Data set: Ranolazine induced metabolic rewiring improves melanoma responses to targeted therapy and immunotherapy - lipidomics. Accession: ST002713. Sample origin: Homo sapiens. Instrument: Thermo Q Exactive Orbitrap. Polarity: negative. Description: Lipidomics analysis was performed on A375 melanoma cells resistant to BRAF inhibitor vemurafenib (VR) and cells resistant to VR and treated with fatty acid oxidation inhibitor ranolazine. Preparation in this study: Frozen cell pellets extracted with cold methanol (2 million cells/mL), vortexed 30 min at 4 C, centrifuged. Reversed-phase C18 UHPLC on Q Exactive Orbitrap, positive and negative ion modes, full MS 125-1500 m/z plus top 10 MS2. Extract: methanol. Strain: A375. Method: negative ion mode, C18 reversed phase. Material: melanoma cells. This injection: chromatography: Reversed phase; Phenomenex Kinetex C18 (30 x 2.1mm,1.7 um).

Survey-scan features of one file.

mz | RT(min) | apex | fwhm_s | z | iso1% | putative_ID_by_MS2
580.363 | 2.26 | 9.1e5 | 6 | 1 | 33 |
331.213 | 2.26 | 2.1e5 | 4 | 1 | 18 |
317.197 | 2.28 | 2.9e5 | 4 | 1 | 17 |
251.202 | 2.29 | 1.7e5 | 4 | 1 | 17 |
478.294 | 2.29 | 7.3e5 | 4 | 1 | 26 | LPE 18:1, C23H46NO7P [M-H]-
303.182 | 2.29 | 2.9e5 | 3 | 1 | 18 |
361.260 | 2.30 | 4.5e6 | 3 | 1 | 21 |
158.975 | 2.30 | 1.1e6 | 6 | - | - |
239.202 | 2.30 | 3.9e5 | 5 | 1 | 16 |
289.166 | 2.31 | 2.6e5 | 3 | 1 | 15 |
275.150 | 2.32 | 1.9e5 | 3 | 1 | 14 |
301.218 | 2.33 | 7.6e5 | 3 | 1 | 22 |
261.135 | 2.33 | 1.8e5 | 3 | 1 | 12 |
227.201 | 2.34 | 5.7e6 | 4 | 1 | 15 |
436.284 | 2.34 | 5.4e5 | 3 | - | - |
239.060 | 2.34 | 2.2e5 | 3 | - | - |
462.300 | 2.39 | 2.2e5 | 4 | - | - |
437.291 | 2.42 | 2.5e5 | 4 | 1 | 32 |
327.233 | 2.43 | 1.4e6 | 3 | 1 | 24 |
253.217 | 2.44 | 4.6e6 | 4 | 1 | 17 |
582.378 | 2.44 | 4.4e5 | 3 | 1 | 32 |
389.309 | 2.46 | 5.8e5 | 13 | 1 | 24 |
325.275 | 2.46 | 1.8e5 | 11 | 1 | 22 |
480.310 | 2.47 | 6.6e5 | 4 | 1 | 27 |
303.233 | 2.47 | 2.1e6 | 3 | 1 | 23 |
241.217 | 2.48 | 3.9e6 | 6 | 1 | 16 |
243.899 | 2.48 | 3.6e5 | 43 | - | - |
279.233 | 2.50 | 1.8e6 | 4 | 1 | 19 |
465.304 | 2.50 | 1.5e6 | 3 | 1 | 29 |
146.965 | 2.50 | 7.6e5 | 105 | - | - |
341.270 | 2.50 | 3.0e5 | 5 | 1 | 22 |
381.337 | 2.50 | 3.0e5 | 11 | 1 | 28 |
305.198 | 2.51 | 3.1e5 | 27 | - | - |
157.086 | 2.51 | 1.8e5 | 131 | - | - |
429.107 | 2.51 | 2.8e5 | 6 | 1 | 35 |
557.479 | 2.51 | 1.7e5 | 7 | 1 | 44 |
389.291 | 2.53 | 1.8e8 | 6 | 1 | 23 |
375.275 | 2.53 | 3.2e6 | 6 | 1 | 21 |
571.494 | 2.53 | 3.4e5 | 7 | 1 | 37 |
159.975 | 2.53 | 3.3e5 | 31 | - | - |
173.045 | 2.53 | 2.2e5 | 25 | - | - |
325.185 | 2.53 | 1.9e5 | 10 | - | - |
365.246 | 2.54 | 5.3e6 | 4 | 1 | 20 |
329.249 | 2.54 | 1.9e6 | 4 | 1 | 25 |
667.533 | 2.54 | 1.3e6 | 3 | 1 | 42 |
267.233 | 2.54 | 1.0e6 | 6 | 1 | 26 |
659.547 | 2.54 | 5.9e5 | 3 | 1 | 37 |
362.268 | 2.54 | 5.6e5 | 6 | 1 | 21 |
666.536 | 2.54 | 3.2e5 | 3 | - | - |
583.494 | 2.54 | 2.9e5 | 4 | 1 | 35 |
223.028 | 2.55 | 1.1e6 | 5 | - | - |
239.059 | 2.55 | 4.8e5 | 4 | - | - |
158.974 | 2.56 | 2.8e6 | 31 | 1 | 4 |
464.315 | 2.56 | 6.9e5 | 4 | 1 | 25 |
429.195 | 2.56 | 6.5e5 | 12 | - | - |
141.016 | 2.56 | 6.0e5 | 3 | - | - |
455.191 | 2.57 | 5.2e5 | 12 | 1 | 35 |
305.249 | 2.58 | 6.7e5 | 4 | 1 | 18 |
255.233 | 2.59 | 9.9e7 | 4 | 1 | 17 |
585.510 | 2.59 | 8.6e6 | 4 | 1 | 37 | C35H69O6-
141.016 | 2.59 | 6.1e5 | 7 | - | - |
533.455 | 2.59 | 3.8e5 | 3 | 1 | 32 |
270.165 | 2.59 | 2.6e5 | 3 | - | - |
323.220 | 2.59 | 2.5e5 | 5 | 1 | 25 |
256.231 | 2.59 | 1.9e5 | 4 | - | - |
337.236 | 2.60 | 2.0e6 | 4 | 1 | 19 |
340.210 | 2.60 | 2.9e5 | 4 | 1 | 22 |
313.192 | 2.61 | 1.9e5 | 4 | - | - |
415.307 | 2.61 | 1.7e6 | 4 | 1 | 26 |
146.965 | 2.61 | 7.6e5 | 8 | - | - |
355.285 | 2.62 | 2.7e5 | 5 | 1 | 23 |
399.097 | 2.64 | 2.4e5 | 4 | - | - |
281.249 | 2.65 | 1.2e7 | 4 | 1 | 20 |
611.526 | 2.65 | 7.7e5 | 4 | 1 | 38 |
363.252 | 2.65 | 2.6e5 | 4 | 1 | 20 |
331.264 | 2.66 | 6.6e5 | 4 | 1 | 26 |
389.305 | 2.68 | 1.1e6 | 2 | - | - |
243.899 | 2.69 | 3.6e5 | 10 | - | - |
269.249 | 2.70 | 3.3e6 | 5 | 1 | 16 |
599.526 | 2.70 | 1.9e5 | 7 | 1 | 41 |
369.301 | 2.71 | 4.7e5 | 4 | 1 | 24 |
307.264 | 2.71 | 4.1e5 | 4 | 1 | 22 |
423.385 | 2.71 | 3.3e5 | 13 | 1 | 38 |
313.079 | 2.71 | 3.6e5 | 4 | - | - |
613.541 | 2.73 | 3.4e6 | 4 | 1 | 42 |
627.557 | 2.73 | 2.8e5 | 4 | 1 | 46 |
417.322 | 2.74 | 1.6e8 | 5 | 1 | 26 |
393.278 | 2.74 | 6.9e6 | 4 | 1 | 23 |
403.307 | 2.74 | 3.0e6 | 11 | 1 | 27 |
723.596 | 2.74 | 5.9e5 | 3 | 1 | 40 |
715.610 | 2.74 | 5.2e5 | 3 | 1 | 55 |
639.557 | 2.74 | 4.5e5 | 5 | 1 | 46 |
492.347 | 2.74 | 3.6e5 | 3 | - | - |
420.297 | 2.74 | 2.5e5 | 10 | - | - |
265.148 | 2.74 | 2.4e5 | 6 | 1 | 19 |
435.203 | 2.75 | 2.2e5 | 47 | - | - |
141.016 | 2.76 | 5.2e5 | 4 | - | - |
295.264 | 2.76 | 2.5e5 | 5 | 1 | 23 |
146.965 | 2.77 | 5.7e5 | 9 | - | - |
457.226 | 2.78 | 6.4e5 | 12 | 1 | 29 |
141.016 | 2.78 | 5.7e5 | 14 | - | - |
243.899 | 2.79 | 2.6e5 | 9 | - | - |
482.254 | 2.80 | 5.7e5 | 4 | 2 | 49 |
383.317 | 2.80 | 2.6e5 | 6 | - | - |
283.264 | 2.81 | 4.8e7 | 4 | 1 | 20 |
865.503 | 2.81 | 1.6e6 | 3 | 1 | 60 |
757.916 | 2.81 | 3.8e5 | 4 | 2 | 117 |
589.518 | 2.81 | 2.9e5 | 3 | 1 | 29 |
201.925 | 2.81 | 2.0e5 | 4 | - | - |
641.573 | 2.82 | 5.1e6 | 4 | 1 | 41 |
365.267 | 2.82 | 1.4e6 | 4 | 1 | 24 |
1354.786 | 2.82 | 1.9e5 | 3 | 1 | 92 |
368.242 | 2.82 | 3.1e5 | 4 | - | - |
817.503 | 2.82 | 2.7e5 | 4 | 1 | 68 |
351.252 | 2.82 | 1.9e5 | 5 | - | - |
867.516 | 2.83 | 6.7e5 | 5 | 1 | 48 |
1151.707 | 2.83 | 2.2e5 | 3 | 1 | 69 |
251.060 | 2.84 | 4.2e5 | 12 | - | - |
855.504 | 2.84 | 1.8e5 | 4 | 1 | 44 |
309.280 | 2.85 | 5.1e5 | 4 | 1 | 28 |
165.040 | 2.87 | 5.8e5 | 4 | - | - |
881.519 | 2.87 | 5.8e5 | 5 | 1 | 58 |
483.223 | 2.87 | 3.6e5 | 12 | - | - |
355.089 | 2.87 | 3.4e5 | 11 | 1 | 25 |
149.009 | 2.87 | 3.1e5 | 4 | - | - |
655.386 | 2.88 | 6.8e6 | 3 | 1 | 43 |
658.360 | 2.88 | 1.0e6 | 3 | 1 | 41 |
631.341 | 2.88 | 6.0e5 | 3 | 1 | 42 |
465.431 | 2.88 | 3.4e5 | 15 | 1 | 34 |
641.370 | 2.88 | 2.5e5 | 4 | - | - |
732.483 | 2.89 | 3.9e5 | 4 | 1 | 45 |
397.332 | 2.89 | 3.8e5 | 9 | 1 | 24 |
806.499 | 2.89 | 2.5e5 | 5 | 1 | 81 |
693.472 | 2.89 | 2.5e5 | 3 | - | - |
869.526 | 2.89 | 2.4e5 | 6 | 1 | 51 |
819.519 | 2.90 | 8.6e5 | 4 | 1 | 52 | PG 40:7, C46H77O10P [M-H]-
297.280 | 2.90 | 4.4e5 | 12 | 1 | 18 |
445.354 | 2.91 | 4.9e6 | 3 | 1 | 29 |
857.519 | 2.91 | 1.6e6 | 4 | 1 | 55 |
833.519 | 2.91 | 9.3e5 | 5 | - | - | PI 34:2, C43H79O13P [M-H]-
719.488 | 2.91 | 9.1e5 | 4 | 1 | 42 | PG 32:1, C38H73O10P [M-H]-
907.535 | 2.91 | 2.6e5 | 4 | 1 | 51 |
431.338 | 2.91 | 2.2e5 | 4 | 1 | 24 |
389.309 | 2.92 | 1.8e6 | 19 | 1 | 25 |
758.498 | 2.92 | 8.6e5 | 5 | 1 | 41 | C40H74NO10P [M-H]-
832.514 | 2.92 | 5.6e5 | 4 | - | - |
883.535 | 2.94 | 7.2e6 | 4 | 1 | 53 |
859.534 | 2.94 | 1.4e6 | 4 | 1 | 49 |
745.503 | 2.94 | 1.1e6 | 4 | 1 | 64 | PG 34:2, C40H75O10P [M-H]-
784.514 | 2.95 | 6.3e5 | 4 | 1 | 46 | C42H76NO10P [M-H]-
808.514 | 2.95 | 4.0e5 | 6 | 1 | 57 |
871.534 | 2.96 | 1.3e6 | 3 | 1 | 47 | PI 37:4, C46H81O13P [M-H]-
733.505 | 2.96 | 3.2e5 | 3 | - | - |
847.534 | 2.96 | 3.2e5 | 4 | 1 | 49 |
734.501 | 2.97 | 5.8e5 | 3 | 1 | 43 |
772.515 | 2.97 | 4.9e5 | 4 | 1 | 34 |
897.550 | 2.97 | 3.8e5 | 3 | 1 | 48 |
771.519 | 2.97 | 2.9e5 | 4 | - | - |
411.348 | 2.97 | 2.6e5 | 12 | 1 | 27 |
775.563 | 2.97 | 2.4e5 | 3 | - | - |
134.893 | 2.98 | 8.4e5 | 6 | - | - |
822.531 | 2.98 | 3.2e5 | 4 | 1 | 61 |
869.559 | 2.98 | 3.0e5 | 3 | 1 | 51 |
136.890 | 2.98 | 2.7e5 | 7 | - | - |
782.496 | 2.98 | 1.9e5 | 3 | 1 | 44 |
760.514 | 2.99 | 6.6e6 | 4 | 1 | 45 | PS 34:1, C40H76NO10P [M-H]-
733.551 | 2.99 | 2.2e6 | 3 | 1 | 46 |
311.296 | 2.99 | 1.6e6 | 5 | 1 | 22 |
909.550 | 2.99 | 1.4e6 | 4 | 1 | 50 | PI 40:6, C49H83O13P [M-H]-
721.504 | 2.99 | 5.7e5 | 3 | 1 | 39 |
149.008 | 2.99 | 3.1e5 | 4 | - | - |
747.519 | 3.00 | 1.1e7 | 4 | 1 | 46 |
834.530 | 3.00 | 3.4e6 | 5 | 1 | 72 | C46H78NO10P [M-H]-
861.550 | 3.00 | 2.9e6 | 5 | 1 | 48 | PI 36:2, C45H83O13P [M-H]-
847.444 | 3.00 | 1.0e6 | 4 | 1 | 57 |
736.514 | 3.00 | 7.8e5 | 4 | 1 | 45 |
967.553 | 3.00 | 5.3e5 | 4 | 1 | 47 |
885.550 | 3.01 | 4.5e7 | 4 | 1 | 53 |
786.530 | 3.01 | 5.2e6 | 5 | 1 | 47 |
810.529 | 3.01 | 8.6e5 | 10 | 1 | 54 |
985.476 | 3.01 | 7.9e5 | 4 | 1 | 75 |
337.311 | 3.01 | 1.9e5 | 5 | - | - |
683.417 | 3.02 | 6.9e6 | 4 | 1 | 47 |
911.566 | 3.02 | 3.3e6 | 4 | 1 | 56 | PI 40:5, C49H85O13P [M-H]-
773.535 | 3.02 | 2.8e6 | 4 | - | - | PG 36:2, C42H79O10P [M-H]-
759.566 | 3.02 | 2.6e6 | 4 | 1 | 46 |
686.391 | 3.02 | 5.8e5 | 3 | 1 | 47 |
873.548 | 3.02 | 3.3e5 | 8 | 1 | 43 |
669.402 | 3.02 | 3.3e5 | 5 | 1 | 61 |
537.489 | 3.02 | 2.8e5 | 7 | 1 | 36 |
873.460 | 3.02 | 2.6e5 | 3 | 1 | 64 |
836.545 | 3.04 | 6.9e6 | 3 | 1 | 52 |
774.532 | 3.04 | 3.0e6 | 4 | 1 | 41 |
507.478 | 3.04 | 5.2e5 | 13 | - | - |
425.364 | 3.04 | 3.6e5 | 5 | 1 | 33 |
849.549 | 3.04 | 2.1e5 | 5 | - | - |
887.562 | 3.05 | 9.7e6 | 8 | 1 | 46 |
824.545 | 3.05 | 1.7e5 | 4 | 1 | 50 |
564.344 | 3.06 | 3.0e6 | 4 | 1 | 38 |
812.545 | 3.06 | 3.0e6 | 5 | 1 | 51 |
762.530 | 3.06 | 2.7e6 | 5 | 1 | 49 |
747.566 | 3.06 | 1.6e6 | 3 | 1 | 46 |
800.546 | 3.06 | 4.9e5 | 8 | 1 | 42 |
899.565 | 3.06 | 4.1e5 | 6 | 1 | 54 |
673.482 | 3.06 | 3.0e5 | 4 | 1 | 43 |
473.385 | 3.07 | 1.5e6 | 20 | 1 | 31 |
1082.685 | 3.07 | 1.1e6 | 3 | 1 | 63 |
750.530 | 3.07 | 5.6e5 | 7 | 1 | 43 |
777.577 | 3.07 | 5.3e5 | 3 | 1 | 38 |
325.311 | 3.07 | 3.4e5 | 6 | 1 | 24 |
1022.664 | 3.07 | 3.1e5 | 4 | 1 | 64 |
508.482 | 3.07 | 1.9e5 | 13 | - | - |
875.565 | 3.07 | 1.8e5 | 6 | - | - |
913.581 | 3.08 | 2.6e6 | 5 | 1 | 53 | PI 40:4, C49H87O13P [M-H]-
863.565 | 3.08 | 1.7e6 | 5 | - | - |
850.559 | 3.08 | 2.2e5 | 11 | - | - |
788.545 | 3.09 | 2.7e7 | 5 | 1 | 47 |
223.028 | 3.09 | 1.6e6 | 22 | - | - |
325.079 | 3.09 | 1.0e6 | 10 | 1 | 17 |
224.027 | 3.09 | 2.3e5 | 5 | - | - |
838.560 | 3.10 | 4.1e6 | 4 | 1 | 48 |
239.059 | 3.10 | 8.9e5 | 5 | - | - |
901.581 | 3.10 | 5.6e5 | 4 | 1 | 47 |
808.572 | 3.10 | 2.8e5 | 4 | 1 | 45 |
439.379 | 3.10 | 2.3e5 | 11 | 1 | 32 |
776.549 | 3.11 | 2.4e6 | 8 | 1 | 34 |
920.633 | 3.11 | 3.9e5 | 4 | 1 | 53 |
826.561 | 3.11 | 3.6e5 | 8 | 1 | 44 |
860.610 | 3.11 | 2.2e5 | 3 | 1 | 60 |
1491.114 | 3.11 | 2.1e5 | 2 | 1 | 92 |
761.582 | 3.12 | 2.1e7 | 4 | 1 | 48 |
814.561 | 3.12 | 4.3e6 | 7 | 1 | 50 | C42H78NO8P [M+CH3COO]-
687.543 | 3.12 | 1.1e6 | 4 | 1 | 38 |
812.971 | 3.12 | 7.1e5 | 5 | 2 | 98 |
737.541 | 3.12 | 2.3e5 | 3 | - | - |
876.573 | 3.12 | 1.9e5 | 8 | 1 | 61 |
764.545 | 3.13 | 9.3e6 | 4 | 1 | 45 | PC 30:0, C38H76NO8P [M+CH3COO]-
802.561 | 3.13 | 2.1e6 | 8 | 1 | 49 |
834.588 | 3.13 | 3.3e5 | 5 | - | - |
787.597 | 3.14 | 4.9e5 | 4 | 1 | 49 |
915.592 | 3.14 | 4.6e5 | 10 | - | - |
736.491 | 3.14 | 3.3e5 | 7 | 1 | 36 |
487.401 | 3.14 | 2.1e5 | 8 | - | - |
790.561 | 3.15 | 2.4e7 | 5 | 1 | 44 |
864.576 | 3.15 | 3.8e6 | 7 | 1 | 49 |
828.577 | 3.15 | 1.0e6 | 7 | 1 | 48 |
339.327 | 3.15 | 7.2e5 | 5 | 1 | 27 |
852.576 | 3.15 | 3.9e5 | 8 | 1 | 53 |
365.343 | 3.15 | 3.6e5 | 4 | - | - |
767.520 | 3.15 | 2.2e5 | 5 | - | - |
793.535 | 3.16 | 5.7e5 | 4 | - | - |
764.596 | 3.16 | 5.0e5 | 5 | - | - |
872.567 | 3.16 | 2.7e5 | 5 | - | - |
712.493 | 3.16 | 2.3e5 | 9 | 1 | 50 |
816.577 | 3.18 | 2.3e7 | 5 | 1 | 51 | C42H80NO8P [M+CH3COO]-
775.550 | 3.18 | 3.8e6 | 4 | - | - |
840.576 | 3.18 | 3.6e6 | 7 | 1 | 51 |
778.561 | 3.18 | 2.5e6 | 7 | 1 | 45 |
890.592 | 3.18 | 2.3e6 | 4 | 1 | 49 | C48H82NO8P [M+CH3COO]-
762.506 | 3.18 | 1.9e6 | 7 | 1 | 45 |
533.407 | 3.18 | 1.8e6 | 20 | 1 | 33 |
688.493 | 3.18 | 1.1e6 | 7 | 1 | 41 |
134.893 | 3.18 | 1.0e6 | 4 | - | - |
549.526 | 3.18 | 1.0e6 | 5 | 1 | 36 |
775.598 | 3.18 | 6.7e5 | 4 | - | - |
313.079 | 3.18 | 6.3e5 | 9 | - | - |
819.551 | 3.18 | 6.3e5 | 4 | 1 | 51 |
758.580 | 3.18 | 5.4e5 | 5 | - | - |
579.536 | 3.18 | 4.6e5 | 5 | 1 | 48 |
136.890 | 3.18 | 3.6e5 | 4 | - | - |
898.581 | 3.18 | 3.2e5 | 5 | - | - |
916.602 | 3.18 | 3.1e5 | 7 | 1 | 46 |
297.047 | 3.18 | 2.8e5 | 5 | - | - |
381.374 | 3.18 | 2.8e5 | 17 | 1 | 34 |
255.197 | 3.18 | 2.4e5 | 134 | - | - |
453.395 | 3.18 | 2.4e5 | 10 | - | - |
158.938 | 3.18 | 2.2e5 | 5 | - | - |
698.557 | 3.18 | 2.2e5 | 3 | - | - |
845.509 | 3.18 | 2.2e5 | 4 | - | - |
339.291 | 3.18 | 2.1e5 | 33 | - | - |
726.509 | 3.18 | 2.0e5 | 6 | - | - |
619.567 | 3.18 | 1.8e5 | 6 | - | - |
593.552 | 3.18 | 1.8e5 | 4 | - | - |
842.592 | 3.20 | 1.1e7 | 6 | 1 | 53 |
866.592 | 3.20 | 5.5e6 | 5 | 1 | 54 |
720.498 | 3.20 | 4.5e6 | 6 | 1 | 47 |
738.509 | 3.20 | 1.5e6 | 6 | 1 | 45 | C41H73NO8P-
501.417 | 3.20 | 1.2e6 | 5 | 1 | 28 |
399.097 | 3.20 | 7.5e5 | 8 | 1 | 30 |
813.977 | 3.20 | 6.8e5 | 5 | 2 | 79 |
878.591 | 3.20 | 2.7e5 | 7 | 1 | 63 |
353.343 | 3.20 | 2.3e5 | 11 | - | - |
677.610 | 3.20 | 1.7e5 | 11 | 1 | 58 |
804.577 | 3.22 | 7.3e6 | 7 | 1 | 50 |
830.592 | 3.22 | 4.9e6 | 7 | 1 | 51 |
714.509 | 3.22 | 3.5e6 | 5 | 1 | 43 | PE 34:2, C39H74NO8P [M-H]-
892.607 | 3.22 | 1.9e6 | 9 | 1 | 55 |
774.567 | 3.22 | 7.6e5 | 4 | - | - |
824.582 | 3.22 | 6.1e5 | 11 | 1 | 51 |
750.565 | 3.22 | 4.8e5 | 5 | - | - |
848.583 | 3.22 | 3.5e5 | 15 | 1 | 47 |
854.591 | 3.22 | 3.4e5 | 7 | 1 | 68 |
597.486 | 3.22 | 2.7e5 | 4 | - | - |
792.577 | 3.24 | 2.1e7 | 4 | 1 | 45 |
746.514 | 3.24 | 1.1e7 | 6 | 1 | 53 |
764.521 | 3.24 | 6.4e6 | 7 | 1 | 50 |
740.524 | 3.24 | 4.2e6 | 6 | 1 | 44 |
850.597 | 3.24 | 1.1e6 | 9 | 1 | 52 |
789.612 | 3.24 | 1.1e6 | 5 | - | - |
734.514 | 3.24 | 9.3e5 | 5 | 1 | 45 |
702.509 | 3.24 | 6.1e5 | 5 | - | - |
795.550 | 3.24 | 4.8e5 | 6 | 1 | 56 |
672.497 | 3.24 | 4.2e5 | 7 | 1 | 47 |
800.582 | 3.24 | 4.0e5 | 6 | 1 | 57 |
776.523 | 3.24 | 2.8e5 | 4 | - | - |
880.605 | 3.24 | 2.7e5 | 6 | 1 | 44 |
818.592 | 3.26 | 6.3e7 | 6 | 1 | 50 |
722.514 | 3.26 | 1.6e7 | 6 | 1 | 46 | C41H74NO7P [M-H]-
772.529 | 3.26 | 5.3e6 | 6 | 1 | 52 | C45H76NO7P [M-H]-
868.607 | 3.26 | 2.6e6 | 9 | 1 | 58 | C48H87NO10P-
728.525 | 3.26 | 1.9e6 | 5 | 1 | 40 | PE 35:2, C40H76NO8P [M-H]-
821.566 | 3.26 | 9.1e5 | 7 | 1 | 59 |
826.597 | 3.26 | 8.0e5 | 7 | 1 | 47 |
856.607 | 3.26 | 6.4e5 | 7 | 1 | 57 |
165.040 | 3.26 | 6.3e5 | 15 | - | - |
752.523 | 3.26 | 5.7e5 | 5 | - | - |
876.614 | 3.26 | 4.8e5 | 7 | 1 | 50 |
690.509 | 3.26 | 4.6e5 | 7 | 1 | 38 |
1482.091 | 3.26 | 4.2e5 | 5 | 1 | 83 |
409.405 | 3.26 | 2.9e5 | 11 | - | - |
918.623 | 3.26 | 1.8e5 | 12 | 1 | 70 |
844.607 | 3.28 | 2.9e7 | 6 | 1 | 51 | PC 36:2, C44H84NO8P [M+CH3COO]-
748.529 | 3.28 | 2.3e7 | 6 | 1 | 47 |
716.524 | 3.28 | 9.9e6 | 6 | 1 | 44 | PE 34:1, C39H76NO8P [M-H]-
806.591 | 3.28 | 2.6e6 | 9 | 1 | 48 |
894.623 | 3.28 | 1.8e6 | 6 | 1 | 46 | PC 40:5, C48H86NO8P [M+CH3COO]-
760.530 | 3.28 | 1.6e6 | 6 | 1 | 52 | C44H76NO7P [M-H]-
698.513 | 3.28 | 1.3e6 | 6 | 1 | 36 | C39H74NO7P [M-H]-
852.612 | 3.28 | 1.2e6 | 11 | 1 | 54 |
367.358 | 3.28 | 5.9e5 | 5 | 1 | 23 |
251.059 | 3.28 | 5.3e5 | 6 | - | - |
847.581 | 3.28 | 4.5e5 | 8 | - | - |
621.583 | 3.28 | 3.2e5 | 9 | - | - |
1476.101 | 3.28 | 2.9e5 | 5 | 1 | 77 |
754.538 | 3.28 | 2.7e5 | 6 | - | - |
423.421 | 3.28 | 2.5e5 | 10 | - | - |
393.374 | 3.28 | 2.3e5 | 8 | - | - |
742.540 | 3.30 | 2.4e7 | 5 | 1 | 45 |
766.540 | 3.30 | 1.4e7 | 6 | 1 | 49 |
832.608 | 3.30 | 5.7e6 | 9 | 1 | 55 |
790.538 | 3.30 | 5.0e6 | 5 | 1 | 49 |
596.526 | 3.30 | 4.7e6 | 4 | 1 | 39 |
778.597 | 3.30 | 3.4e6 | 5 | 1 | 43 | C40H82NO7P [M+CH3COO]-
870.623 | 3.30 | 3.0e6 | 9 | 1 | 56 |
736.529 | 3.30 | 2.6e6 | 6 | 1 | 47 |
776.581 | 3.30 | 2.3e6 | 6 | 1 | 48 | C42H83NO9P-
599.501 | 3.30 | 2.0e6 | 4 | 1 | 42 |
536.505 | 3.30 | 8.1e5 | 5 | - | - | C34H66NO3-
572.482 | 3.30 | 6.7e5 | 4 | - | - |
591.573 | 3.30 | 4.7e5 | 10 | 1 | 39 |
920.639 | 3.30 | 3.2e5 | 9 | - | - |
582.510 | 3.30 | 3.1e5 | 8 | 1 | 37 |
1191.782 | 3.30 | 1.8e5 | 6 | - | - |
804.613 | 3.32 | 7.0e6 | 9 | 1 | 55 |
730.540 | 3.32 | 2.7e6 | 8 | 1 | 44 |
762.544 | 3.32 | 2.4e6 | 6 | 1 | 49 |
793.555 | 3.32 | 2.0e6 | 5 | - | - |
802.598 | 3.32 | 2.0e6 | 6 | 1 | 50 | C44H85NO9P-
858.623 | 3.32 | 1.5e6 | 9 | 1 | 50 | C46H88NO8P [M+HCOO]-
674.513 | 3.32 | 1.2e6 | 6 | 1 | 42 |
828.613 | 3.32 | 8.0e5 | 10 | 1 | 58 | C46H87NO9P-
712.529 | 3.32 | 3.5e5 | 5 | - | - |
780.556 | 3.32 | 3.2e5 | 5 | 1 | 43 |
750.545 | 3.35 | 1.7e7 | 8 | 1 | 48 | C43H78NO7P [M-H]-
820.606 | 3.35 | 1.4e7 | 10 | 1 | 44 |
774.545 | 3.35 | 9.4e6 | 8 | 1 | 45 |
700.529 | 3.35 | 7.0e6 | 8 | 1 | 44 | C39H76NO7P [M-H]-
756.556 | 3.35 | 8.1e5 | 8 | 1 | 47 |
843.660 | 3.35 | 7.6e5 | 8 | 1 | 20 |
896.637 | 3.35 | 7.4e5 | 11 | 1 | 44 |
854.628 | 3.35 | 6.6e5 | 11 | 1 | 44 |
878.628 | 3.35 | 6.1e5 | 10 | 1 | 61 |
823.581 | 3.35 | 3.4e5 | 15 | - | - |
790.599 | 3.35 | 3.1e5 | 9 | 1 | 56 |
844.660 | 3.35 | 2.2e5 | 6 | - | - |
884.639 | 3.35 | 1.8e5 | 8 | - | - |
846.623 | 3.37 | 1.5e7 | 8 | 1 | 50 | C46H89NO10P-
776.559 | 3.37 | 1.2e7 | 8 | 1 | 51 | C45H80NO7P [M-H]-
595.543 | 3.37 | 4.5e6 | 4 | 1 | 38 |
872.639 | 3.37 | 3.5e6 | 9 | 1 | 49 | C48H92NO10P [M-H]-
726.545 | 3.37 | 3.4e6 | 8 | 1 | 46 | C41H77NO7P-
869.677 | 3.37 | 1.6e6 | 8 | - | - |
795.577 | 3.37 | 1.2e6 | 8 | - | - |
718.536 | 3.37 | 1.2e6 | 11 | 1 | 38 |
598.517 | 3.37 | 1.0e6 | 4 | 1 | 34 |
1192.795 | 3.37 | 8.3e5 | 7 | 1 | 77 |
663.631 | 3.37 | 3.0e5 | 6 | - | - |
1132.773 | 3.37 | 2.6e5 | 7 | 1 | 41 |
922.654 | 3.37 | 2.3e5 | 8 | 1 | 47 |
571.498 | 3.37 | 2.3e5 | 4 | - | - |
